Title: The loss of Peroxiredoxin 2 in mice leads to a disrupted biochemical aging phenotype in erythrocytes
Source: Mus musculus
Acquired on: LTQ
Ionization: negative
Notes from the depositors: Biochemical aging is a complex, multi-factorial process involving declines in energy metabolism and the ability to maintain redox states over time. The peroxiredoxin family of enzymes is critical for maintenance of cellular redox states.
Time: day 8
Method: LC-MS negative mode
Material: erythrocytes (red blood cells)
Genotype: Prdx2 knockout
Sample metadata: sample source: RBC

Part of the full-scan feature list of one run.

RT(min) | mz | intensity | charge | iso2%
6.46 | 594.4 | 1.4e3 | - | -
6.46 | 502.5 | 1.3e3 | - | -
6.47 | 416.7 | 2.5e3 | - | -
6.47 | 395.5 | 2.3e3 | - | -
6.47 | 507.8 | 2.1e3 | - | -
6.47 | 577.5 | 1.8e3 | 1 | -
6.47 | 411.0 | 1.4e3 | - | -
6.47 | 520.6 | 1.3e3 | - | -
6.47 | 516.8 | 1.3e3 | - | -
6.48 | 634.6 | 2.5e3 | 1 | -
6.48 | 474.8 | 2.3e3 | - | -
6.48 | 401.6 | 2.2e3 | - | -
6.48 | 443.8 | 2.1e3 | - | -
6.48 | 439.8 | 1.9e3 | - | -
6.48 | 409.4 | 1.5e3 | - | -
6.48 | 387.0 | 1.5e3 | - | -
6.48 | 422.1 | 1.4e3 | - | -
6.48 | 432.1 | 1.3e3 | - | -
6.48 | 435.8 | 1.8e3 | - | -
6.48 | 261.3 | 1.8e3 | - | -
6.48 | 453.3 | 1.6e3 | - | -
6.48 | 307.3 | 1.3e3 | - | -
6.49 | 386.1 | 1.5e3 | - | -
6.49 | 375.2 | 1.4e3 | - | -
6.49 | 421.6 | 1.4e3 | - | -
6.50 | 462.6 | 2.1e3 | - | -
6.50 | 501.7 | 1.9e3 | - | -
6.50 | 343.4 | 1.6e3 | - | -
6.50 | 606.0 | 1.4e3 | - | -
6.50 | 551.8 | 1.4e3 | - | -
6.50 | 329.7 | 2.4e3 | - | -
6.50 | 335.4 | 1.6e3 | - | -
6.50 | 306.3 | 1.5e3 | - | -
6.50 | 600.7 | 1.4e3 | - | -
6.50 | 705.1 | 1.3e3 | - | -
6.50 | 410.7 | 1.3e3 | - | -
6.51 | 427.7 | 2.5e3 | - | -
6.51 | 407.0 | 1.8e3 | - | -
6.51 | 355.1 | 1.5e3 | - | -
6.51 | 309.3 | 1.5e3 | - | -
6.51 | 581.4 | 1.4e3 | - | -
6.51 | 434.0 | 1.3e3 | - | -
6.52 | 251.1 | 3.4e3 | - | -
6.52 | 292.3 | 1.5e3 | - | -
6.52 | 390.0 | 1.5e3 | - | -
6.53 | 441.4 | 1.6e3 | - | -
6.53 | 352.7 | 1.5e3 | - | -
6.53 | 328.1 | 1.3e3 | - | -
6.53 | 790.7 | 1.3e3 | - | -
6.53 | 351.1 | 3.9e3 | - | -
6.53 | 413.0 | 1.4e3 | - | -
6.54 | 302.2 | 2.3e3 | - | -
6.54 | 296.6 | 1.7e3 | - | -
6.54 | 396.2 | 1.7e3 | - | -
6.54 | 380.9 | 1.7e3 | - | -
6.54 | 390.6 | 1.4e3 | - | -
6.55 | 237.0 | 2.0e3 | - | -
6.55 | 415.2 | 1.6e3 | - | -
6.55 | 456.5 | 1.6e3 | - | -
6.55 | 391.6 | 1.5e3 | - | -
6.56 | 541.8 | 1.4e3 | - | -
6.56 | 498.6 | 1.4e3 | - | -
6.56 | 397.9 | 1.3e3 | - | -
6.56 | 246.0 | 3.6e3 | - | -
6.56 | 268.4 | 2.0e3 | - | -
6.56 | 444.8 | 1.8e3 | - | -
6.56 | 464.0 | 1.5e3 | - | -
6.57 | 330.6 | 3.1e3 | - | -
6.57 | 556.2 | 1.7e3 | - | -
6.58 | 156.3 | 3.7e3 | - | -
6.58 | 492.6 | 1.4e3 | - | -
6.59 | 272.9 | 1.8e3 | - | -
6.59 | 373.6 | 1.5e3 | - | -
6.59 | 477.7 | 1.3e3 | - | -
6.60 | 341.1 | 1.4e3 | - | -
6.60 | 327.7 | 1.3e3 | - | -
6.61 | 308.8 | 1.5e3 | - | -
6.61 | 402.4 | 1.4e3 | 1 | -
6.62 | 315.9 | 2.3e3 | - | -
6.62 | 392.8 | 1.8e3 | - | -
6.62 | 428.0 | 1.6e3 | 1 | -
6.62 | 258.3 | 2.1e3 | - | -
6.63 | 350.7 | 2.1e3 | - | -
6.63 | 331.5 | 1.4e3 | - | -
6.65 | 294.2 | 1.6e3 | - | -
6.65 | 408.0 | 1.6e3 | - | -
6.66 | 627.9 | 1.4e3 | - | -
6.68 | 329.6 | 2.0e3 | - | -
6.68 | 268.7 | 1.8e3 | - | -
6.68 | 362.8 | 1.4e3 | - | -
6.69 | 328.4 | 2.4e3 | - | -
6.70 | 373.7 | 1.5e3 | - | -
6.71 | 315.7 | 1.4e3 | - | -
6.71 | 362.4 | 1.8e3 | - | -
6.71 | 417.5 | 1.7e3 | - | -
6.71 | 315.2 | 1.4e3 | - | -
6.71 | 273.2 | 1.4e3 | - | -
6.72 | 222.2 | 1.8e3 | - | -
6.72 | 352.5 | 1.3e3 | - | -
6.74 | 295.2 | 1.6e3 | - | -
